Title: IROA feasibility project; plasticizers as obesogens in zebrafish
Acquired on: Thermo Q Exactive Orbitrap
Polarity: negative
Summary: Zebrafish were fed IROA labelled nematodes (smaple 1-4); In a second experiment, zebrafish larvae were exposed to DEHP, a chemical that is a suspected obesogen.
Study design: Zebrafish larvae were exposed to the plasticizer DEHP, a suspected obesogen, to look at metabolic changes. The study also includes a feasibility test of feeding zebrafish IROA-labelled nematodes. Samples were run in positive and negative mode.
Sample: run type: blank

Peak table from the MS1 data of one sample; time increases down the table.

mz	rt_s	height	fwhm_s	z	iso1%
207.931	4	4.9e4	1	-	-
194.906	4	4.6e4	1	-	-
104.929	4	4.6e4	1	-	-
178.949	4	4.4e4	13	-	-
312.858	4	4.2e4	1	-	-
256.920	4	4.1e4	1	-	-
185.933	4	4.1e4	1	-	-
90.933	4	3.7e4	1	-	-
325.833	4	3.6e4	1	-	-
141.943	4	3.3e4	1	-	-
78.958	4	3.3e4	4	-	-
238.915	4	3.3e4	1	-	-
159.947	4	3.2e4	1	-	-
230.882	4	3.1e4	1	-	-
230.955	4	3.0e4	1	-	-
157.931	4	3.0e4	1	-	-
150.916	4	2.6e4	1	-	-
145.931	4	2.5e4	1	-	-
255.916	4	2.4e4	1	-	-
118.943	4	2.4e4	1	-	-
198.894	4	2.4e4	1	-	-
101.940	4	1.8e4	1	-	-
362.874	4	1.7e4	1	-	-
101.952	4	1.5e4	1	-	-
179.936	4	1.5e4	1	-	-
129.031	5	7.0e4	2	-	-
127.051	5	6.6e4	1	-	-
97.040	5	6.5e4	4	-	-
140.047	5	6.5e4	2	-	-
102.019	5	6.4e4	12	-	-
231.932	5	6.2e4	4	-	-
95.025	5	5.4e4	1	-	-
164.047	5	5.1e4	2	-	-
186.934	5	4.9e4	1	-	-
126.019	5	3.4e4	1	-	-
91.030	5	3.1e4	1	-	-
128.035	5	3.1e4	11	-	-
318.871	5	2.6e4	1	-	-
100.933	5	2.5e4	2	-	-
226.928	5	2.4e4	1	-	-
82.029	5	2.2e4	2	-	-
215.868	5	2.0e4	1	-	-
98.036	5	1.9e4	2	-	-
75.008	5	8.0e4	30	-	-
112.004	5	7.1e4	7	-	-
229.915	5	5.6e4	2	-	-
86.024	5	4.8e4	3	-	-
254.884	5	3.3e4	1	-	-
256.901	5	3.2e4	2	-	-
109.986	5	2.8e4	3	-	-
217.962	5	2.7e4	1	-	-
99.926	5	2.4e4	1	-	-
202.929	5	2.2e4	1	-	-
231.895	5	1.8e4	1	-	-
171.956	5	1.7e4	2	-	-
125.873	5	1.7e4	2	-	-
127.870	5	1.2e4	1	-	-
148.025	5	8.0e4	34	-	-
227.900	5	5.4e4	2	-	-
115.999	5	4.8e4	25	-	-
199.981	5	3.8e4	4	-	-
255.822	5	3.6e4	4	-	-
261.951	5	2.2e4	3	-	-
168.836	5	1.6e4	1	-	-
290.861	5	1.0e4	3	-	-
88.901	5	8.0e4	1	-	-
155.991	5	3.4e4	5	-	-
243.895	6	2.7e4	2	-	-
209.834	6	1.5e4	3	-	-
132.946	6	1.4e4	5	-	-
166.924	6	6.6e4	11	-	-
199.805	6	5.3e4	4	-	-
257.819	6	3.6e4	5	-	-
305.942	6	2.0e4	4	-	-
158.009	6	2.0e4	2	-	-
131.018	6	1.0e4	1	-	-
207.837	6	3.2e4	5	-	-
201.802	6	1.3e4	3	-	-
259.816	6	1.2e4	2	-	-
217.998	6	1.0e4	2	-	-
104.954	6	6.7e4	13	-	-
154.898	6	2.3e4	5	-	-
100.040	6	1.6e4	4	-	-
153.869	6	1.4e4	2	-	-
154.928	6	1.4e4	3	-	-
210.914	6	1.2e4	2	-	-
161.948	6	8.7e3	4	-	-
80.974	7	5.4e4	17	-	-
115.051	7	3.2e4	3	-	-
93.008	7	2.3e4	6	-	-
94.924	7	2.0e4	3	-	-
252.907	7	2.0e4	7	-	-
114.984	7	9.7e3	4	-	-
136.932	7	3.8e4	9	-	-
205.840	7	3.6e4	4	-	-
82.971	7	2.8e4	12	-	-
126.944	7	1.0e4	5	-	-
92.928	7	2.3e4	5	-	-
156.895	7	1.8e4	4	-	-
210.997	7	1.3e4	3	-	-
308.930	7	1.1e4	2	-	-
87.020	7	2.4e4	6	-	-
201.015	7	2.4e4	10	-	-
231.955	7	2.1e4	11	-	-
230.899	7	1.4e4	4	-	-
150.983	7	1.4e4	3	-	-
101.007	7	2.7e4	18	-	-
170.941	8	4.2e4	31	-	-
208.917	8	3.9e4	23	-	-
100.988	8	4.5e4	4	-	-
138.929	8	1.3e4	3	-	-
126.904	8	1.1e4	4	-	-
372.901	8	1.2e4	4	-	-
242.907	8	1.0e4	2	-	-
88.901	9	7.7e4	2	-	-
440.885	9	1.4e4	2	-	-
100.988	9	4.2e4	1	-	-
137.981	9	2.6e4	11	-	-
189.999	9	2.2e4	8	-	-
229.963	9	1.5e4	3	-	-
446.900	9	1.4e4	1	-	-
74.961	9	1.4e4	1	-	-
162.912	9	1.9e4	2	-	-
334.877	9	1.1e4	4	-	-
101.975	10	1.4e4	5	-	-
121.986	10	1.3e4	4	-	-
198.894	10	1.9e4	4	-	-
118.951	10	1.1e4	4	-	-
138.031	10	7.5e4	13	-	-
186.002	10	1.8e4	8	-	-
153.946	10	1.3e4	7	-	-
226.928	11	2.1e4	4	-	-
182.988	11	2.0e4	5	-	-
149.009	11	3.3e4	25	-	-
97.004	11	2.8e4	14	-	-
103.999	11	1.8e4	4	-	-
308.930	11	1.3e4	2	-	-
100.988	11	4.9e4	1	-	-
246.970	11	1.6e4	1	-	-
120.002	11	1.5e4	2	-	-
132.970	11	1.3e4	4	-	-
317.942	11	1.2e4	5	-	-
229.991	11	1.4e4	7	-	-
94.980	12	1.4e4	1	-	-
524.863	12	1.3e4	2	-	-
259.876	13	3.4e4	21	-	-
112.989	13	2.1e4	3	-	-
101.024	13	1.1e4	5	-	-
88.901	13	7.8e4	2	-	-
246.970	14	1.7e4	7	-	-
118.965	14	2.2e4	11	-	-
238.877	14	1.9e4	2	-	-
211.981	15	3.2e4	15	-	-
132.946	15	1.2e4	1	-	-
100.988	15	5.5e4	6	-	-
100.985	16	2.0e4	3	-	-
198.894	16	1.6e4	2	-	-
184.970	16	2.8e4	3	-	-
440.885	16	2.0e4	2	-	-
312.895	16	2.3e4	10	-	-
197.940	17	1.6e4	5	-	-
230.975	17	1.5e4	3	-	-
171.020	17	1.0e4	5	-	-
144.976	17	1.7e4	2	-	-
87.008	18	3.9e4	17	-	-
100.988	18	4.5e4	1	-	-
262.893	18	1.4e4	2	-	-
210.914	18	1.1e4	2	-	-
199.937	18	1.5e4	2	-	-
215.994	18	1.3e4	3	-	-
162.988	18	1.0e4	4	-	-
116.025	18	1.7e4	4	-	-
159.979	19	1.1e4	1	-	-
121.986	19	1.1e4	3	-	-
93.008	19	2.8e4	19	-	-
117.018	19	1.1e4	12	-	-
196.941	20	1.7e4	2	-	-
317.941	20	9.7e3	6	-	-
114.989	20	1.6e4	2	-	-
196.921	20	5.7e4	33	-	-
238.878	20	1.7e4	4	-	-
118.987	21	3.4e4	31	-	-
219.893	21	2.0e4	1	-	-
88.901	21	6.0e4	1	-	-
111.031	21	1.0e4	2	-	-
134.009	22	1.3e4	2	-	-
101.024	22	1.1e4	7	-	-
178.984	22	7.7e4	26	-	-
127.999	22	2.5e4	3	-	-
536.897	22	1.5e4	3	-	-
162.004	22	1.3e4	2	-	-
100.988	23	4.8e4	4	-	-
106.041	23	1.1e4	4	-	-
74.024	23	1.7e4	1	-	-
142.014	23	1.4e4	1	-	-
208.947	23	2.5e4	30	-	-
112.999	24	8.0e4	31	-	-
117.019	24	1.3e4	4	-	-
313.946	25	1.3e4	2	-	-
89.011	25	7.4e4	2	-	-
262.893	25	1.4e4	1	-	-
182.988	25	1.1e4	1	-	-
114.984	25	1.1e4	2	-	-
100.988	25	5.1e4	4	-	-
91.093	26	1.3e4	3	-	-
117.114	26	1.0e4	3	-	-
116.850	26	8.7e3	2	-	-
160.976	26	1.1e4	2	-	-
90.912	26	1.1e4	2	-	-
320.923	26	1.2e4	3	-	-
208.938	26	1.1e4	5	-	-
92.007	27	6.9e4	85	-	-
89.077	27	5.2e4	3	-	-
157.979	27	1.8e4	1	-	-
299.859	27	1.1e4	2	-	-
434.869	27	1.1e4	4	-	-
88.901	27	6.3e4	2	-	-
170.921	27	1.4e4	3	-	-
230.975	28	1.6e4	2	-	-
123.020	28	1.2e4	2	-	-
246.970	28	1.6e4	4	-	-
352.931	28	1.6e4	2	-	-
318.829	28	1.3e4	3	-	-
328.907	28	2.4e4	10	-	-
269.854	29	1.5e4	4	-	-
316.947	29	1.6e4	2	-	-
100.988	29	6.1e4	2	-	-
340.937	29	2.1e4	2	-	-
154.946	29	1.2e4	1	-	-
171.020	29	1.2e4	6	-	-
424.921	30	3.8e4	27	-	-
242.906	30	1.6e4	2	-	-
91.094	30	9.6e3	1	-	-
238.877	30	2.2e4	3	-	-
194.925	30	1.0e4	6	-	-
308.915	31	1.8e4	3	-	-
174.004	31	1.6e4	1	-	-
372.902	31	1.1e4	6	-	-
120.002	31	1.7e4	1	-	-
144.975	31	2.2e4	10	-	-
180.999	32	1.4e4	3	-	-
92.025	32	4.1e4	17	-	-
78.958	32	2.4e4	16	-	-
201.015	32	1.8e4	2	-	-
258.971	32	1.2e4	3	-	-
198.894	33	2.0e4	2	-	-
92.974	33	1.1e4	2	-	-
278.980	33	2.7e4	4	-	-
117.017	33	1.1e4	2	-	-
100.988	33	5.8e4	3	-	-
204.946	34	1.6e4	3	-	-
332.899	34	1.2e4	2	-	-
91.094	34	1.1e4	1	-	-
218.969	34	2.1e4	3	-	-
86.024	34	2.0e4	1	-	-
426.896	34	1.9e4	3	-	-
134.988	34	1.3e4	2	-	-
190.941	34	2.7e4	3	-	-
117.115	34	1.4e4	1	-	-
114.984	34	1.3e4	4	-	-
148.967	34	7.5e4	3	-	-
89.076	34	5.2e4	4	-	-
230.936	34	5.2e4	3	-	-
196.942	34	1.8e4	2	-	-
130.956	34	1.3e4	2	-	-
260.969	34	1.2e4	3	-	-
232.974	34	7.6e4	5	-	-
204.956	34	6.8e4	3	-	-
314.918	34	5.2e4	3	-	-
270.929	34	3.1e4	3	-	-
168.949	34	2.7e4	2	-	-
166.933	34	1.8e4	2	-	-
213.957	34	1.4e4	2	-	-
196.985	34	1.4e4	3	-	-
280.940	35	3.5e4	3	-	-
199.805	35	3.1e4	2	-	-
420.879	35	2.1e4	1	-	-
161.850	35	1.3e4	2	-	-
376.888	35	1.3e4	3	-	-
226.945	35	1.2e4	4	-	-
207.836	35	6.2e4	3	-	-
197.807	35	6.1e4	3	-	-
204.980	35	5.6e4	6	-	-
195.810	35	5.6e4	2	-	-
205.840	35	5.4e4	3	-	-
132.995	35	4.0e4	5	-	-
164.962	35	2.9e4	2	-	-
203.983	35	1.7e4	2	-	-
186.939	35	1.3e4	1	-	-
255.822	35	1.3e4	3	-	-
164.836	35	4.1e4	4	-	-
209.834	35	2.5e4	2	-	-
226.928	35	2.1e4	3	-	-
228.940	35	2.1e4	2	-	-
215.868	35	2.0e4	2	-	-
242.894	35	2.0e4	2	-	-
194.989	35	1.9e4	2	-	-
192.928	35	1.8e4	1	-	-
154.933	35	1.8e4	3	-	-
166.957	35	1.7e4	2	-	-
163.847	35	1.6e4	2	-	-
252.946	35	1.3e4	3	-	-
222.935	35	6.5e4	3	-	-
156.963	35	4.7e4	3	1	12
298.916	35	4.6e4	5	-	-
160.918	35	4.1e4	3	-	-
102.949	35	3.2e4	4	-	-
302.899	35	2.7e4	4	-	-
318.870	35	2.2e4	2	-	-
231.978	35	2.1e4	5	-	-
181.977	35	2.0e4	2	-	-
160.976	35	1.8e4	3	-	-
136.909	35	1.7e4	2	-	-
126.881	35	1.6e4	2	-	-
130.983	35	1.5e4	1	-	-
148.918	35	1.3e4	1	-	-
134.875	35	1.3e4	2	-	-
310.916	35	1.2e4	4	-	-
156.929	35	1.2e4	2	-	-
173.831	35	1.2e4	2	-	-
198.923	35	1.2e4	2	-	-
224.951	35	1.1e4	3	-	-
174.829	36	7.6e4	3	-	-
144.923	36	6.0e4	3	-	-
230.955	36	5.5e4	3	-	-
240.896	36	3.3e4	3	-	-
320.886	36	3.1e4	3	-	-
124.984	36	2.6e4	2	-	-
254.941	36	2.5e4	3	-	-
434.869	36	2.0e4	2	-	-
350.890	36	1.6e4	3	-	-
257.819	36	1.4e4	2	-	-
450.841	36	1.3e4	3	-	-
194.925	36	1.3e4	2	-	-
180.862	36	1.2e4	1	-	-
186.917	36	1.2e4	4	-	-
270.916	36	1.0e4	3	-	-
190.915	36	8.9e3	2	-	-
304.914	36	6.6e4	3	-	-
132.868	36	6.0e4	3	-	-
134.865	36	4.5e4	3	-	-
290.947	36	4.5e4	3	1	26
344.880	36	3.1e4	3	-	-
258.915	36	2.7e4	6	-	-
256.901	36	2.7e4	5	-	-
272.899	36	2.3e4	2	-	-
250.943	36	2.0e4	2	-	-
136.863	36	1.9e4	2	-	-
125.873	36	1.8e4	3	-	-
260.897	36	1.6e4	3	-	-
346.887	36	1.6e4	2	-	-
282.936	36	1.5e4	2	-	-
231.894	36	1.5e4	3	-	-
189.931	36	1.5e4	1	-	-
305.941	36	1.4e4	1	-	-
144.992	36	1.4e4	2	-	-
244.892	36	1.3e4	2	-	-
180.900	36	2.7e4	3	-	-
254.884	36	2.4e4	2	-	-
227.900	36	1.8e4	3	-	-
352.931	36	1.7e4	3	-	-
217.866	36	1.6e4	3	-	-
145.942	36	1.5e4	1	-	-
419.906	36	1.3e4	4	-	-
176.953	36	1.3e4	3	-	-
91.995	36	1.1e4	2	-	-
144.944	36	2.3e4	3	-	-
219.893	36	2.3e4	2	-	-
229.915	36	1.8e4	3	-	-
196.907	36	1.7e4	2	-	-
308.931	36	1.6e4	3	-	-
524.862	36	1.5e4	3	-	-
390.878	36	1.1e4	3	-	-
372.901	37	1.5e4	3	-	-
127.999	37	1.9e4	2	-	-
159.979	37	1.3e4	2	-	-
100.988	37	5.4e4	1	-	-
330.922	37	2.4e4	2	-	-
230.898	37	1.3e4	1	-	-
172.958	38	1.8e4	1	-	-
530.878	38	3.3e4	5	-	-
232.915	38	2.8e4	1	-	-
286.934	38	2.7e4	4	-	-
186.002	38	2.2e4	4	-	-
123.902	38	2.0e4	4	-	-
125.900	38	1.8e4	1	-	-
396.895	38	1.5e4	1	-	-
440.887	38	3.7e4	1	-	-
226.966	38	2.0e4	4	-	-
232.944	38	4.9e4	3	-	-
280.906	38	3.4e4	3	-	-
390.900	38	1.8e4	1	-	-
442.870	38	1.5e4	1	-	-
754.832	38	9.1e3	2	-	-
376.902	39	8.0e4	3	-	-
100.985	39	6.0e4	4	-	-
155.991	39	5.9e4	3	-	-
144.975	39	4.4e4	5	-	-
356.907	39	4.1e4	3	-	-
654.867	39	3.9e4	2	-	-
